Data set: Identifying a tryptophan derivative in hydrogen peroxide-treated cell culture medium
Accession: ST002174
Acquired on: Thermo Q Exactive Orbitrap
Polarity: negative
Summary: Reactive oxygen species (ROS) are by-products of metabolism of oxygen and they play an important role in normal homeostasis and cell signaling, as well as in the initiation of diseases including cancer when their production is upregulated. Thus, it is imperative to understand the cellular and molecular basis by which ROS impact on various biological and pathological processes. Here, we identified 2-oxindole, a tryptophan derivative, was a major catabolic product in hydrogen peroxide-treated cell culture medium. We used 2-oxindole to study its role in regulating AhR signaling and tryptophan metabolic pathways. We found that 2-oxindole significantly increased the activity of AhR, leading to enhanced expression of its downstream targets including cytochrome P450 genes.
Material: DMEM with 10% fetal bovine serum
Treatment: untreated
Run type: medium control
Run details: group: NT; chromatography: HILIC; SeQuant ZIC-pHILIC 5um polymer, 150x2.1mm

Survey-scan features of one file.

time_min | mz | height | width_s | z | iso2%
24.70 | 100.5636 | 7.3e4 | 28 | - | -
24.70 | 695.3099 | 5.4e4 | 14 | - | -
24.70 | 79.6065 | 5.3e4 | 34 | - | -
24.70 | 72.2250 | 4.7e4 | 24 | - | -
24.73 | 74.2685 | 2.1e5 | 10 | - | -
24.73 | 633.2959 | 2.0e5 | 25 | - | -
24.73 | 261.9176 | 1.9e5 | 21 | - | -
24.73 | 143.9904 | 1.8e5 | 27 | - | -
24.73 | 769.7730 | 1.8e5 | 18 | - | -
24.73 | 482.8783 | 1.7e5 | 27 | - | -
24.73 | 144.9428 | 1.7e5 | 24 | - | -
24.73 | 347.7672 | 1.6e5 | 29 | - | -
24.73 | 558.3443 | 1.6e5 | 14 | - | -
24.73 | 241.9211 | 1.5e5 | 18 | - | -
24.73 | 906.7385 | 1.5e5 | 18 | - | -
24.73 | 283.9063 | 1.5e5 | 43 | - | -
24.73 | 68.6007 | 1.5e5 | 18 | - | -
24.73 | 82.9736 | 1.4e5 | 14 | - | -
24.73 | 619.8433 | 1.4e5 | 26 | - | -
24.73 | 85.4531 | 1.4e5 | 14 | - | -
24.73 | 655.2912 | 1.3e5 | 20 | - | -
24.73 | 384.8763 | 1.3e5 | 21 | - | -
24.73 | 69.7861 | 1.2e5 | 16 | - | -
24.73 | 452.3792 | 1.1e5 | 24 | 2 | -
24.73 | 362.8914 | 1.1e5 | 24 | - | -
24.73 | 112.0220 | 1.1e5 | 27 | - | -
24.73 | 168.9721 | 9.7e4 | 37 | - | -
24.73 | 787.8095 | 9.3e4 | 14 | - | -
24.73 | 184.9216 | 9.3e4 | 31 | - | -
24.73 | 402.8837 | 9.1e4 | 13 | - | -
24.73 | 703.5152 | 9.0e4 | 29 | - | -
24.73 | 703.8256 | 7.7e4 | 20 | - | -
24.73 | 684.1084 | 7.6e4 | 12 | - | -
24.73 | 667.4709 | 7.4e4 | 10 | - | -
24.73 | 68.9590 | 7.4e4 | 27 | - | -
24.73 | 893.7756 | 7.3e4 | 14 | - | -
24.73 | 473.8474 | 7.1e4 | 25 | - | -
24.73 | 67.6042 | 6.0e4 | 32 | - | -
24.77 | 84.9896 | 1.9e5 | 41 | - | -
24.77 | 122.9917 | 1.9e5 | 20 | - | -
24.77 | 747.7907 | 1.8e5 | 22 | - | -
24.77 | 463.3708 | 1.8e5 | 21 | - | -
24.77 | 866.7203 | 1.6e5 | 14 | - | -
24.77 | 409.8675 | 1.6e5 | 20 | - | -
24.77 | 798.7998 | 1.5e5 | 22 | - | -
24.77 | 474.8619 | 1.5e5 | 20 | - | -
24.77 | 853.7545 | 1.4e5 | 18 | - | -
24.77 | 368.3967 | 1.3e5 | 29 | 2 | -
24.77 | 864.7197 | 1.3e5 | 16 | - | -
24.77 | 348.0058 | 1.2e5 | 14 | - | -
24.77 | 547.3532 | 1.2e5 | 24 | - | -
24.77 | 314.9184 | 1.2e5 | 33 | - | -
24.77 | 93.0178 | 1.2e5 | 65 | - | -
24.77 | 756.8081 | 1.1e5 | 20 | - | -
24.77 | 279.3424 | 1.1e5 | 33 | - | -
24.77 | 369.3857 | 1.1e5 | 26 | - | -
24.77 | 78.4871 | 9.9e4 | 15 | - | -
24.77 | 474.8484 | 8.2e4 | 31 | - | -
24.77 | 842.7659 | 7.9e4 | 15 | - | -
24.77 | 419.8668 | 7.3e4 | 26 | - | -
24.77 | 92.8240 | 4.5e4 | 25 | - | -
24.80 | 432.8707 | 1.8e5 | 22 | - | -
24.80 | 166.9168 | 1.6e5 | 36 | - | -
24.80 | 397.8595 | 1.4e5 | 40 | - | -
24.80 | 692.8346 | 8.7e4 | 20 | - | -
24.80 | 602.3090 | 8.6e4 | 12 | - | -
24.80 | 438.8654 | 7.7e4 | 39 | - | -
24.80 | 115.4427 | 7.4e4 | 28 | - | -
24.80 | 207.0032 | 6.7e4 | 34 | - | -
24.80 | 200.9442 | 6.7e4 | 12 | - | -
24.80 | 140.9467 | 6.1e4 | 18 | - | -
24.80 | 568.8149 | 5.9e4 | 13 | - | -
24.83 | 441.8899 | 2.0e5 | 30 | - | -
24.83 | 569.8366 | 1.4e5 | 16 | - | -
24.83 | 311.8972 | 1.0e5 | 31 | - | -
24.83 | 81.0140 | 9.3e4 | 30 | - | -
24.83 | 440.6918 | 7.3e4 | 30 | - | -
24.86 | 166.9178 | 1.7e5 | 27 | - | -
24.86 | 166.9963 | 1.3e5 | 22 | - | -
24.86 | 450.8418 | 1.1e5 | 14 | - | -
24.86 | 442.8528 | 9.5e4 | 11 | - | -
24.86 | 353.5407 | 7.6e4 | 35 | - | -
24.86 | 251.9189 | 5.9e4 | 14 | - | -
24.86 | 436.8351 | 5.0e4 | 17 | - | -
24.86 | 540.8212 | 4.4e4 | 15 | - | -
24.89 | 335.0097 | 1.6e5 | 8 | - | -
24.89 | 379.8741 | 9.7e4 | 35 | - | -
24.89 | 417.8623 | 9.6e4 | 30 | - | -
24.89 | 144.9434 | 8.9e4 | 18 | - | -
24.89 | 185.0135 | 8.5e4 | 22 | - | -
24.89 | 269.0052 | 7.3e4 | 18 | - | -
24.89 | 406.8707 | 5.4e4 | 9 | - | -
24.89 | 224.9155 | 5.4e4 | 17 | - | -
24.89 | 131.3099 | 4.6e4 | 17 | - | -
24.89 | 115.4433 | 4.3e4 | 12 | - | -
24.91 | 311.8915 | 1.7e5 | 19 | - | -
24.91 | 394.8512 | 7.8e4 | 17 | - | -
24.91 | 331.8938 | 7.0e4 | 9 | - | -
24.91 | 500.8163 | 6.5e4 | 8 | - | -
24.91 | 279.3450 | 5.7e4 | 8 | - | -
24.93 | 356.8851 | 1.9e5 | 37 | - | -
24.93 | 372.8934 | 7.5e4 | 23 | - | -
24.93 | 101.0592 | 4.0e4 | 8 | - | -
24.93 | 207.1384 | 3.8e4 | 10 | - | -
24.93 | 95.3240 | 3.2e4 | 9 | - | -
24.96 | 264.8987 | 7.2e4 | 15 | - | -
24.96 | 101.0228 | 3.4e4 | 6 | - | -
24.98 | 188.8925 | 1.6e5 | 10 | - | -
24.98 | 294.8137 | 1.2e5 | 8 | - | -
24.98 | 418.8663 | 1.0e5 | 46 | - | -
24.98 | 82.9736 | 5.8e4 | 8 | - | -
24.98 | 368.8717 | 3.6e4 | 10 | - | -
25.00 | 312.9020 | 8.9e4 | 18 | - | -
25.00 | 352.8941 | 7.5e4 | 21 | - | -
25.00 | 255.2328 | 6.7e4 | 19 | - | -
25.00 | 226.9363 | 4.5e4 | 16 | - | -
25.00 | 240.9494 | 4.1e4 | 15 | - | -
25.02 | 262.9074 | 2.0e5 | 18 | - | -
25.02 | 328.8793 | 1.6e5 | 21 | - | -
25.02 | 106.0399 | 1.0e5 | 9 | - | -
25.02 | 332.9010 | 8.7e4 | 22 | - | -
25.02 | 310.8776 | 6.7e4 | 15 | - | -
25.02 | 313.9023 | 3.8e4 | 9 | - | -
25.02 | 142.9813 | 3.2e4 | 10 | - | -
25.02 | 278.9297 | 2.4e4 | 10 | - | -
25.04 | 101.0595 | 4.5e4 | 7 | - | -
25.04 | 284.9050 | 3.2e4 | 5 | - | -
25.06 | 158.9337 | 1.3e5 | 25 | - | -
25.06 | 286.9224 | 7.3e4 | 18 | - | -
25.06 | 125.8980 | 6.9e4 | 124 | - | -
25.06 | 318.9225 | 3.9e4 | 10 | - | -
25.06 | 118.9505 | 2.1e4 | 10 | - | -
25.08 | 146.9853 | 6.3e4 | 16 | - | -
25.08 | 160.9639 | 5.9e4 | 23 | - | -
25.08 | 212.9575 | 5.4e4 | 14 | - | -
25.08 | 350.8700 | 3.7e4 | 13 | - | -
25.08 | 288.8868 | 2.9e4 | 9 | - | -
25.08 | 897.7077 | 2.2e4 | 6 | - | -
25.08 | 78.9579 | 2.1e4 | 27 | - | -
25.10 | 200.9566 | 2.0e5 | 20 | - | -
25.10 | 125.8992 | 8.7e4 | 289 | - | -
25.10 | 101.9797 | 6.0e4 | 42 | - | -
25.10 | 94.9630 | 4.8e4 | 11 | - | -
25.10 | 248.9272 | 3.0e4 | 12 | - | -
25.10 | 142.0499 | 2.6e4 | 9 | - | -
25.10 | 91.0055 | 2.5e4 | 16 | - | -
25.12 | 107.9330 | 9.3e4 | 188 | - | -
25.12 | 94.9966 | 4.0e4 | 17 | - | -
25.12 | 127.8963 | 3.2e4 | 141 | - | -
25.14 | 105.9348 | 1.9e5 | 302 | - | -
25.14 | 134.9845 | 9.0e4 | 26 | - | -
25.14 | 114.9852 | 3.0e4 | 26 | - | -
25.14 | 158.9752 | 2.8e4 | 13 | - | -
25.14 | 194.8679 | 2.4e4 | 25 | - | -
25.19 | 100.0005 | 7.8e4 | 8 | - | -
25.19 | 178.9746 | 5.2e4 | 25 | - | -
25.21 | 91.0389 | 1.4e5 | 12 | - | -
25.23 | 194.9515 | 5.7e4 | 23 | - | -
25.32 | 194.9052 | 2.8e4 | 16 | - | -
25.35 | 146.9650 | 1.6e5 | 15 | - | -
25.35 | 93.0178 | 7.1e4 | 20 | - | -
25.35 | 173.9567 | 2.5e4 | 20 | - | -
25.37 | 416.8423 | 5.4e4 | 8 | - | -
25.37 | 116.9274 | 4.0e4 | 28 | - | -
25.39 | 310.8777 | 9.4e4 | 8 | - | -
25.39 | 118.0079 | 6.1e4 | 76 | - | -
25.39 | 350.8704 | 5.3e4 | 10 | - | -
25.42 | 166.0534 | 1.7e5 | 50 | - | -
25.42 | 244.9056 | 1.5e5 | 10 | - | -
25.42 | 94.9967 | 3.6e4 | 10 | - | -
25.42 | 98.9657 | 3.2e4 | 17 | - | -
25.42 | 432.8159 | 3.0e4 | 8 | - | -
25.42 | 288.8957 | 2.5e4 | 8 | - | -
25.44 | 178.9333 | 1.1e5 | 16 | - | -
25.44 | 326.8516 | 7.3e4 | 9 | - | -
25.44 | 366.8441 | 3.6e4 | 9 | - | -
25.44 | 250.9475 | 2.4e4 | 18 | - | -
25.46 | 304.8696 | 3.1e4 | 24 | - | -
25.46 | 382.8184 | 2.8e4 | 7 | - | -
25.46 | 448.7903 | 2.4e4 | 7 | - | -
25.49 | 260.8797 | 1.3e5 | 19 | - | -
25.49 | 342.8254 | 6.8e4 | 20 | - | -
25.49 | 196.9314 | 3.2e4 | 17 | - | -
25.49 | 464.7642 | 2.2e4 | 9 | - | -
25.51 | 116.9363 | 3.1e4 | 4 | - | -
25.51 | 398.7923 | 2.5e4 | 17 | - | -
25.51 | 222.9109 | 2.2e4 | 16 | - | -
25.53 | 216.9308 | 2.1e4 | 17 | - | -
25.56 | 91.0389 | 1.6e5 | 17 | - | -
25.56 | 116.9807 | 7.0e4 | 6 | - | -
25.61 | 184.9287 | 5.0e4 | 36 | - | -
25.61 | 96.9836 | 2.6e4 | 12 | - | -
25.64 | 156.9511 | 6.3e4 | 26 | - | -
25.64 | 117.9537 | 4.9e4 | 37 | - | -
25.64 | 140.0051 | 4.0e4 | 6 | - | -
25.64 | 96.0020 | 3.5e4 | 6 | - | -
25.64 | 161.9437 | 2.8e4 | 42 | - | -
25.64 | 194.9362 | 2.2e4 | 31 | - | -
25.64 | 404.8262 | 2.1e4 | 24 | - | -
25.66 | 200.9412 | 1.8e5 | 30 | - | -
